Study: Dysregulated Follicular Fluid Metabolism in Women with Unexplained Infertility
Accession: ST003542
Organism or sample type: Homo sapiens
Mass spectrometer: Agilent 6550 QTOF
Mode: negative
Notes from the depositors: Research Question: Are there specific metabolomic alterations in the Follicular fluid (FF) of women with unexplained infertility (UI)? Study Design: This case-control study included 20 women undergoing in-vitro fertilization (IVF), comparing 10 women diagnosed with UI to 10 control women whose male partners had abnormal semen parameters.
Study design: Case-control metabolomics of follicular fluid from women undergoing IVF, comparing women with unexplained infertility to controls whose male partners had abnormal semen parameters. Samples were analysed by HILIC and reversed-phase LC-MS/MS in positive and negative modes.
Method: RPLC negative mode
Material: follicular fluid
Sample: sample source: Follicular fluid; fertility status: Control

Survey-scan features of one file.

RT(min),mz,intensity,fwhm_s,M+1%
1.99,236.904,8.7e2,22,-
1.99,350.023,7.3e2,13,-
1.99,206.854,7.3e2,29,-
1.99,165.013,5.5e2,10,-
1.99,160.911,5.3e2,22,-
1.99,390.993,5.0e2,25,-
1.99,469.933,4.5e2,11,-
2.01,494.184,1.1e3,18,-
2.01,312.879,7.6e2,31,-
2.01,407.980,7.4e2,12,-
2.01,352.020,6.4e2,15,-
2.01,148.945,6.1e2,54,-
2.01,193.078,4.2e2,17,-
2.01,267.990,4.1e2,15,-
2.02,218.980,6.5e2,20,-
2.02,158.915,5.8e2,15,-
2.02,467.934,5.5e2,6,-
2.02,256.950,4.5e2,16,-
2.02,346.883,4.2e2,12,-
2.02,164.993,3.9e2,12,-
2.04,161.839,1.4e3,50,-
2.04,118.027,7.9e2,53,-
2.04,150.859,5.9e2,26,-
2.04,315.827,4.5e2,16,-
2.04,244.079,3.6e2,14,-
2.04,320.736,3.5e2,17,-
2.06,268.908,3.4e2,20,-
2.09,232.919,7.4e2,17,-
2.09,188.051,5.6e2,31,-
2.09,292.977,5.6e2,37,-
2.09,142.943,4.6e2,14,-
2.09,130.921,4.2e2,38,-
2.09,164.064,4.0e2,17,-
2.14,263.845,6.4e2,57,-
2.14,372.996,5.7e2,8,-
2.14,130.082,4.5e2,46,-
2.14,250.895,3.7e2,25,-
2.19,130.988,7.5e2,83,-
2.19,436.976,6.2e2,11,-
2.19,133.061,6.1e2,43,-
2.19,185.113,5.2e2,42,-
2.21,394.064,4.7e2,33,-
2.21,315.001,4.1e2,14,-
2.21,168.985,3.8e2,17,-
2.21,202.824,3.3e2,20,-
2.21,142.913,3.1e2,25,-
2.22,213.015,2.3e3,58,19
2.22,182.950,7.7e2,46,-
2.22,220.980,7.3e2,28,-
2.22,141.864,7.2e2,32,-
2.22,117.924,6.9e2,65,-
2.22,175.835,5.4e2,9,-
2.22,165.833,5.3e2,44,-
2.22,314.910,4.2e2,22,-
2.22,352.769,4.1e2,11,-
2.24,362.036,1.1e3,23,-
2.24,236.991,5.1e2,21,-
2.24,272.789,4.9e2,14,-
2.24,209.828,4.9e2,48,-
2.24,192.926,4.7e2,38,-
2.24,276.828,3.1e2,13,-
2.26,136.859,7.4e2,18,-
2.26,220.920,7.3e2,28,-
2.26,232.923,7.0e2,14,-
2.26,162.995,6.4e2,47,-
2.26,218.980,6.0e2,13,-
2.26,254.933,5.0e2,13,-
2.26,217.024,4.9e2,22,-
2.26,202.019,4.6e2,19,-
2.26,206.858,4.2e2,10,-
2.26,306.991,4.1e2,11,-
2.26,260.925,3.9e2,32,-
2.26,392.984,3.9e2,19,-
2.26,355.996,3.7e2,7,-
2.26,356.911,2.8e2,13,-
2.27,141.886,1.3e3,43,-
2.27,243.026,5.6e2,30,-
2.27,333.105,5.6e2,8,-
2.27,137.020,5.2e2,34,-
2.27,384.033,4.0e2,14,-
2.27,134.913,3.8e2,12,-
2.32,283.257,1.3e3,96,-
2.32,154.954,9.9e2,20,-
2.32,208.929,9.1e2,22,-
2.32,265.843,6.3e2,21,-
2.32,143.864,6.1e2,17,-
2.32,159.841,5.6e2,49,-
2.32,132.986,5.0e2,9,-
2.32,289.004,4.1e2,29,-
2.36,264.986,7.7e2,18,-
2.36,242.978,7.5e2,15,-
2.36,286.985,7.3e2,29,-
2.36,162.015,6.9e2,62,-
2.36,230.949,6.2e2,12,-
2.36,334.990,5.5e2,12,-
2.36,281.060,5.0e2,15,-
2.38,174.918,1.3e3,59,-
2.38,254.978,5.2e2,20,-
2.38,132.916,4.9e2,67,-
2.38,308.986,4.0e2,15,-
2.38,332.914,3.9e2,8,-
2.38,262.988,3.6e2,23,-
2.38,256.761,3.1e2,13,-
2.40,229.047,3.9e3,72,17
2.40,170.983,7.6e2,96,-
2.40,201.101,7.1e2,19,-
2.40,175.835,4.5e2,4,-
2.40,236.909,3.7e2,11,-
2.40,196.982,3.5e2,8,-
2.40,284.261,3.1e2,17,-
2.40,286.796,3.0e2,21,-
2.41,354.996,1.3e3,11,-
2.41,255.226,1.2e3,174,-
2.41,238.993,7.4e2,97,-
2.41,194.898,5.3e2,24,-
2.41,294.811,4.9e2,14,-
2.41,129.889,4.9e2,45,-
2.41,252.985,4.9e2,36,-
2.41,256.947,4.5e2,31,-
2.43,141.882,1.1e3,11,-
2.43,185.870,7.2e2,100,-
2.43,260.781,7.1e2,60,-
2.43,162.011,6.8e2,26,-
2.43,414.948,3.8e2,13,-
2.43,246.998,3.3e2,15,-
2.45,144.062,1.4e3,106,-
2.45,270.903,8.4e2,60,-
2.45,103.916,7.2e2,50,-
2.45,149.093,5.6e2,15,-
2.45,196.871,4.8e2,16,-
2.45,226.983,4.8e2,32,-
2.45,181.892,4.2e2,16,-
2.45,296.901,3.9e2,13,-
2.45,224.988,3.4e2,6,-
2.45,262.990,3.3e2,18,-
2.46,110.904,6.7e2,60,-
2.46,384.038,4.5e2,12,-
2.46,217.026,3.9e2,10,-
2.46,321.010,3.6e2,6,-
2.50,177.838,8.4e2,81,-
2.50,218.983,7.1e2,26,-
2.50,178.973,6.7e2,19,-
2.50,350.990,4.6e2,9,-
2.50,113.986,3.3e2,10,-
2.50,190.887,3.0e2,11,-
2.55,316.870,3.2e2,11,-
2.55,472.906,3.0e2,11,-
2.56,234.925,1.0e3,43,-
2.56,218.926,9.3e2,57,-
2.56,350.073,7.0e2,29,-
2.56,312.873,5.8e2,10,-
2.56,276.988,5.5e2,35,-
2.58,154.946,1.1e3,24,-
2.58,232.920,7.3e2,13,-
2.58,210.946,6.5e2,12,-
2.58,158.915,5.7e2,16,-
2.58,175.834,5.3e2,70,-
2.60,234.851,7.5e2,5,-
2.60,210.837,7.2e2,82,-
2.60,254.981,6.4e2,19,-
2.60,282.976,4.9e2,20,-
2.60,126.898,4.0e2,28,-
2.60,344.992,3.7e2,7,-
2.60,207.097,2.8e2,14,-
2.61,172.922,1.4e3,128,-
2.61,305.040,8.2e2,25,-
2.61,230.951,7.0e2,17,-
2.61,300.986,5.8e2,57,-
2.61,272.789,5.2e2,22,-
2.61,121.025,5.1e2,92,-
2.61,328.751,4.1e2,15,-
2.61,268.989,4.1e2,8,-
2.61,165.836,3.7e2,14,-
2.63,136.860,5.9e2,38,-
2.63,346.880,5.0e2,28,-
2.63,229.869,5.0e2,15,-
2.63,316.874,3.8e2,15,-
2.63,126.998,3.4e2,11,-
2.65,354.993,1.2e3,24,-
2.65,232.926,6.8e2,13,-
2.65,141.865,6.0e2,23,-
2.65,279.851,5.9e2,26,-
2.65,152.973,5.5e2,25,-
2.65,314.911,5.4e2,66,-
2.65,280.932,5.4e2,21,-
2.65,265.845,5.0e2,20,-
2.65,217.022,4.8e2,26,-
2.65,362.999,4.2e2,31,-
2.65,320.735,4.1e2,26,-
2.65,322.734,3.4e2,12,-
2.65,188.049,3.3e2,12,-
2.65,214.867,3.0e2,18,-
2.66,141.886,1.4e3,23,-
2.66,256.816,1.1e3,55,-
2.66,261.807,8.4e2,41,-
2.66,234.854,8.4e2,35,-
2.66,142.946,5.3e2,59,-
2.66,179.055,5.1e2,14,-
2.66,192.882,4.9e2,10,-
2.70,246.920,6.5e2,62,-
